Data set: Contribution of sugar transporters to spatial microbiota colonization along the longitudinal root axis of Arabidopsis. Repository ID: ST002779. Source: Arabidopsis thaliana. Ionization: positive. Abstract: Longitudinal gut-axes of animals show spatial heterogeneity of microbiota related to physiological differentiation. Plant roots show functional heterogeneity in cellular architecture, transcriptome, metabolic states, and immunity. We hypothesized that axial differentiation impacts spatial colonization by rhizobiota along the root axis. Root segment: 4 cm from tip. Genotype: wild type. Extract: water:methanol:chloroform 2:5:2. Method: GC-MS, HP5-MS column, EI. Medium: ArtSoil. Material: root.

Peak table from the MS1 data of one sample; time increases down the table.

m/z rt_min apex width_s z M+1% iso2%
100.008 5.22 3.5e3 1 - - -
159.089 5.23 7.1e3 1 - - -
229.082 5.24 2.8e4 1 1 14 5
140.036 5.24 1.5e4 1 - - -
103.059 5.24 1.4e4 1 - - -
118.052 5.24 1.3e4 1 - - -
120.067 5.24 1.2e4 1 - - -
90.038 5.24 9.6e3 1 - - -
143.018 5.24 7.8e3 1 1 10 -
71.991 5.24 3.4e3 1 - - -
157.063 5.26 2.1e4 1 1 7 -
100.011 5.26 6.2e3 6 - - -
137.055 5.26 3.1e3 1 - - -
81.018 5.27 2.9e4 1 - - -
119.079 5.27 2.4e4 1 - - -
177.111 5.27 2.3e4 1 1 14 6
60.028 5.27 2.2e4 1 - - -
72.040 5.27 1.9e4 2 - - -
156.055 5.27 1.8e4 1 - - -
125.036 5.27 1.7e4 1 - - -
123.040 5.27 1.6e4 1 - - -
61.015 5.27 1.5e4 2 - - -
96.011 5.27 1.3e4 1 - - -
104.056 5.27 1.2e4 1 - - -
63.009 5.27 1.2e4 3 - - -
216.073 5.27 1.2e4 1 - - -
107.051 5.27 9.9e3 1 - - -
64.014 5.27 8.0e3 6 - - -
105.031 5.27 6.7e3 1 - - -
87.054 5.27 6.2e3 1 - - -
102.038 5.27 6.0e3 1 - - -
120.084 5.27 5.5e3 1 - - -
91.035 5.27 5.0e3 1 - - -
83.027 5.27 4.5e3 1 - - -
124.054 5.27 4.3e3 2 - - -
181.086 5.27 4.1e3 1 - - -
231.085 5.27 3.8e3 1 - - -
111.031 5.27 3.8e3 1 - - -
71.032 5.27 3.3e3 2 - - -
192.122 5.28 3.9e3 8 - - -
103.057 5.28 4.9e3 1 - - -
150.059 5.28 3.4e3 6 - - -
176.097 5.30 3.9e3 7 - - -
251.004 5.30 2.6e4 1 1 24 13
249.997 5.30 2.3e4 1 - - -
131.041 5.30 2.1e4 3 1 18 -
125.002 5.30 1.3e4 1 - - -
285.056 5.30 1.0e4 1 1 18 -
179.000 5.30 9.8e3 1 - - -
193.990 5.30 9.5e3 1 - - -
234.980 5.30 8.8e3 1 - - -
119.001 5.30 8.0e3 1 - - -
203.009 5.30 7.9e3 1 1 24 -
119.038 5.30 7.8e3 5 - - -
102.970 5.30 7.8e3 1 - - -
162.976 5.30 7.5e3 1 - - -
126.020 5.30 7.1e3 14 - - -
299.072 5.30 6.5e3 1 - - -
194.989 5.30 6.4e3 1 - - -
133.518 5.30 6.1e3 1 - - -
164.982 5.30 5.5e3 1 - - -
190.027 5.30 4.7e3 1 - - -
146.943 5.30 4.4e3 1 - - -
176.046 5.30 4.2e3 2 - - -
125.502 5.30 3.0e3 2 - - -
175.046 5.30 2.2e4 1 - - -
189.028 5.30 2.0e4 1 - - -
262.124 5.30 1.5e4 1 - - -
117.022 5.30 6.5e3 1 - - -
115.008 5.30 6.4e3 2 - - -
174.052 5.30 5.1e3 1 - - -
159.118 5.30 4.9e3 1 - - -
103.004 5.30 4.6e3 2 - - -
174.050 5.31 5.0e3 1 - - -
127.028 5.31 9.8e3 37 - - -
160.048 5.32 1.8e4 1 - - -
133.048 5.33 3.7e3 5 - - -
89.044 5.37 1.9e4 1 - - -
119.078 5.37 6.8e3 1 - - -
103.057 5.37 3.4e3 6 - - -
133.086 5.37 4.5e3 2 - - -
144.087 5.38 5.3e3 8 1 18 -
159.112 5.39 4.6e3 6 - - -
235.108 5.42 4.8e3 1 1 25 -
77.104 5.42 4.5e3 39 - - -
133.045 5.43 3.0e3 4 - - -
117.076 5.44 9.3e3 1 - - -
69.072 5.44 8.6e3 2 - - -
89.044 5.45 1.8e4 1 1 10 11
84.095 5.45 4.0e3 1 - - -
128.081 5.47 2.4e4 1 - - -
83.009 5.47 1.5e4 1 - - -
85.026 5.47 6.3e3 1 - - -
84.028 5.47 4.8e3 2 - - -
129.081 5.47 3.5e3 1 - - -
98.032 5.47 4.0e3 2 - - -
207.040 5.47 6.5e3 2 - - -
116.056 5.50 1.5e4 1 - - -
144.053 5.50 1.4e4 1 1 13 -
100.060 5.50 7.7e3 1 - - -
